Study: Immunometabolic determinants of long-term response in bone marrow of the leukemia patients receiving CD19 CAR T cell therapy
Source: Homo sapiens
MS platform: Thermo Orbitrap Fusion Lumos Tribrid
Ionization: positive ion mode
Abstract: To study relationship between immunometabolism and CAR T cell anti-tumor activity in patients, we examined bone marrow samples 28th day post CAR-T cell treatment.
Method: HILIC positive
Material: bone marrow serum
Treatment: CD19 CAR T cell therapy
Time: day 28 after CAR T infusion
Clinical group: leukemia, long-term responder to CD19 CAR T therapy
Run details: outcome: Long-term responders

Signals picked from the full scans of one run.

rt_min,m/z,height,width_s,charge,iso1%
0.89,587.469,1.8e5,2,-,-
0.90,447.383,1.6e6,3,1,31
0.90,473.318,8.7e5,2,-,-
0.90,264.090,8.0e5,2,-,-
0.90,223.064,7.7e5,2,-,-
0.90,332.872,6.7e5,2,-,-
0.90,498.803,4.9e5,2,2,61
0.90,202.217,4.1e5,57,-,-
0.90,285.243,4.0e5,5,-,-
0.90,612.483,3.9e5,2,-,-
0.90,291.253,3.8e5,57,-,-
0.90,297.083,3.6e5,2,-,-
0.90,577.446,3.3e5,2,-,-
0.90,335.279,3.2e5,57,-,-
0.90,507.404,3.0e5,2,-,-
0.90,281.051,2.7e5,2,-,-
0.90,299.062,2.1e5,3,-,-
0.90,236.184,1.8e5,32,-,-
0.91,416.365,1.9e6,3,-,-
0.91,186.022,1.7e6,2,-,-
0.91,195.123,1.4e6,60,-,-
0.91,484.254,6.1e5,59,1,30
0.91,281.117,5.6e5,3,-,-
0.91,232.006,5.0e5,10,-,-
0.91,444.383,3.9e5,2,-,-
0.91,565.403,3.9e5,3,-,-
0.91,259.030,3.4e5,6,-,-
0.91,582.405,3.2e5,2,-,-
0.91,130.065,1.8e5,3,-,-
0.92,296.295,1.0e6,2,-,-
0.92,357.215,9.4e5,2,-,-
0.92,566.411,8.2e5,2,-,-
0.92,330.264,7.0e5,3,-,-
0.92,413.054,6.5e5,3,-,-
0.92,583.413,6.1e5,3,-,-
0.92,250.119,4.9e5,3,-,-
0.92,149.023,2.3e5,2,-,-
0.92,163.075,1.9e5,5,-,-
0.93,165.091,9.1e5,3,-,-
0.93,427.357,7.2e5,3,-,-
0.93,428.363,6.2e5,3,-,-
0.93,584.421,5.1e5,3,-,-
0.93,443.352,2.5e5,3,-,-
0.93,191.070,2.2e5,56,-,-
0.93,319.284,2.2e5,7,-,-
0.93,268.263,2.2e5,2,-,-
0.93,113.060,2.1e5,2,-,-
0.93,668.545,1.9e5,4,-,-
0.94,303.232,1.9e6,2,-,-
0.94,364.142,1.8e6,2,-,-
0.94,285.221,1.2e6,2,-,-
0.94,331.264,1.2e6,3,-,-
0.94,383.222,1.1e6,3,1,34
0.94,551.425,8.1e5,2,1,45
0.94,198.185,4.6e5,4,-,-
0.94,173.132,4.2e5,3,-,-
0.94,321.243,4.1e5,2,-,-
0.94,228.232,3.3e5,2,-,-
0.94,259.169,3.0e5,2,-,-
0.94,161.096,2.7e5,4,-,-
0.94,395.206,2.7e5,55,-,-
0.94,385.346,2.6e5,3,-,-
0.94,237.185,2.5e5,3,-,-
0.94,299.162,1.8e5,7,-,-
0.94,205.122,1.8e5,5,-,-
0.95,229.144,1.3e6,2,-,-
0.95,244.191,1.2e6,3,-,-
0.95,246.170,1.1e6,2,-,-
0.95,333.300,1.1e6,2,-,-
0.95,211.133,1.0e6,2,-,-
0.95,209.154,9.5e5,3,-,-
0.95,197.117,8.9e5,2,-,-
0.95,215.070,8.7e5,3,-,-
0.95,585.428,6.7e5,2,-,-
0.95,556.442,5.9e5,2,-,-
0.95,151.097,5.2e5,56,-,-
0.95,179.107,5.0e5,4,-,-
0.95,191.143,4.7e5,5,-,-
0.95,462.394,3.5e5,3,-,-
0.95,305.248,3.1e5,3,-,-
0.95,322.295,2.9e5,56,-,-
0.95,227.164,2.4e5,3,-,-
0.95,549.412,2.3e5,3,-,-
0.95,137.096,2.2e5,4,-,-
0.95,230.175,2.0e5,5,-,-
0.96,401.341,2.0e6,3,1,37
0.96,600.468,1.5e6,2,1,34
0.96,410.311,1.2e6,2,-,-
0.96,398.241,1.2e6,2,-,-
0.96,95.085,1.2e6,3,-,-
0.96,417.373,1.2e6,6,1,32
0.96,377.326,1.2e6,2,-,-
0.96,264.174,1.1e6,4,-,-
0.96,435.383,1.1e6,3,-,-
0.96,382.316,8.4e5,2,-,-
0.96,512.379,8.3e5,2,-,-
0.96,437.399,6.3e5,3,-,-
0.96,284.295,4.1e5,2,-,-
0.96,195.138,1.8e5,5,-,-
0.96,312.160,1.8e6,2,-,-
0.96,396.295,1.8e6,2,-,-
0.96,333.206,1.7e6,2,-,-
0.96,381.298,1.6e6,3,-,-
0.96,746.562,1.6e6,3,-,-
0.96,454.338,1.6e6,2,-,-
0.96,352.321,1.2e6,4,1,26
0.96,354.337,6.9e5,3,-,-
0.96,491.374,5.2e5,3,-,-
0.96,380.337,3.3e5,2,-,-
0.96,453.395,3.2e5,3,-,-
0.96,335.295,3.2e5,5,-,-
0.97,438.379,1.8e6,2,-,-
0.97,247.242,1.8e6,2,-,-
0.97,484.366,1.5e6,3,2,42
0.97,498.364,1.5e6,3,-,-
0.97,256.264,9.5e5,2,-,-
0.97,513.387,9.5e5,3,-,-
0.97,556.405,9.2e5,2,-,-
0.97,324.196,5.9e5,3,-,-
0.97,97.101,5.7e5,3,-,-
0.97,437.363,4.7e5,2,-,-
0.98,337.274,1.9e6,3,-,-
0.98,455.345,1.8e6,2,2,44
0.98,440.323,1.6e6,3,-,-
0.98,383.316,1.2e6,2,-,-
0.98,500.244,7.9e5,2,-,-
0.98,397.368,5.4e5,2,-,-
0.98,424.364,5.2e5,3,-,-
0.98,535.472,4.8e5,3,-,-
0.98,156.113,3.7e5,8,-,-
0.99,423.383,1.5e6,2,-,-
0.99,337.259,1.5e6,2,-,-
0.99,542.390,1.2e6,2,-,-
0.99,336.326,1.1e6,3,-,-
0.99,431.315,8.2e5,3,-,-
0.99,126.136,6.8e5,77,-,-
0.99,253.021,6.6e5,2,-,-
0.99,280.137,6.0e5,3,-,-
0.99,121.065,5.0e5,59,-,-
0.99,228.020,4.8e5,2,-,-
1.00,279.217,1.4e6,2,-,-
1.00,229.004,1.3e6,5,-,-
1.00,89.060,1.2e6,5,-,-
1.00,445.178,7.3e5,11,-,-
1.01,462.337,1.7e6,2,-,-
1.01,369.263,1.6e6,2,-,-
1.01,586.417,1.5e6,3,-,-
1.01,315.134,1.4e6,3,-,-
1.01,426.307,1.1e6,3,-,-
1.01,114.091,1.1e6,2,-,-
1.01,441.788,8.3e5,2,-,-
1.01,135.117,8.1e5,3,-,-
1.01,106.065,5.8e5,5,-,-
1.02,505.425,1.8e6,2,-,-
1.02,153.127,1.7e6,2,-,-
1.02,107.086,1.4e6,3,-,-
1.02,419.388,1.0e6,2,-,-
1.03,105.070,1.8e6,2,-,-
1.03,528.375,1.8e6,2,-,-
1.03,747.532,1.7e6,3,-,-
1.03,477.341,1.2e6,2,-,-
1.03,147.117,1.1e6,2,-,-
1.03,433.331,9.9e5,3,-,-
1.03,246.230,9.7e5,3,-,-
1.03,251.237,6.1e5,3,-,-
1.03,139.112,5.8e5,3,-,-
1.04,121.101,1.3e6,4,-,-
1.04,379.283,6.4e5,6,-,-
1.06,744.590,1.6e6,3,-,-
1.06,84.397,1.6e6,2,-,-
1.06,325.222,1.5e6,2,-,-
1.06,84.398,7.4e5,3,-,-
1.07,135.063,1.6e6,4,-,-
1.08,202.217,1.9e6,4,-,-
1.10,729.590,6.5e5,3,-,-
1.10,89.060,4.2e5,10,-,-
1.11,83.060,1.1e6,2,-,-
1.11,80.131,5.0e5,23,-,-
1.12,702.562,1.6e6,6,-,-
1.13,369.248,3.0e5,6,-,-
1.13,387.278,2.8e5,6,-,-
1.13,87.400,2.0e5,3,-,-
1.14,518.353,3.7e5,6,-,-
1.14,433.283,2.2e5,15,-,-
1.15,247.148,4.3e5,5,-,-
1.15,450.358,4.0e5,3,-,-
1.15,773.588,3.0e5,6,-,-
1.15,402.269,2.2e5,9,-,-
1.15,675.543,1.5e6,6,1,36
1.15,428.373,8.5e5,6,-,-
1.15,673.527,6.7e5,5,-,-
1.15,223.112,6.0e5,3,-,-
1.15,279.093,4.4e5,9,-,-
1.15,448.342,3.1e5,2,-,-
1.15,504.337,2.2e5,6,-,-
1.16,74.096,1.8e6,6,-,-
1.16,281.196,1.5e6,6,-,-
1.16,114.091,1.0e6,9,-,-
1.16,260.059,5.7e5,4,-,-
1.16,339.238,4.9e5,6,-,-
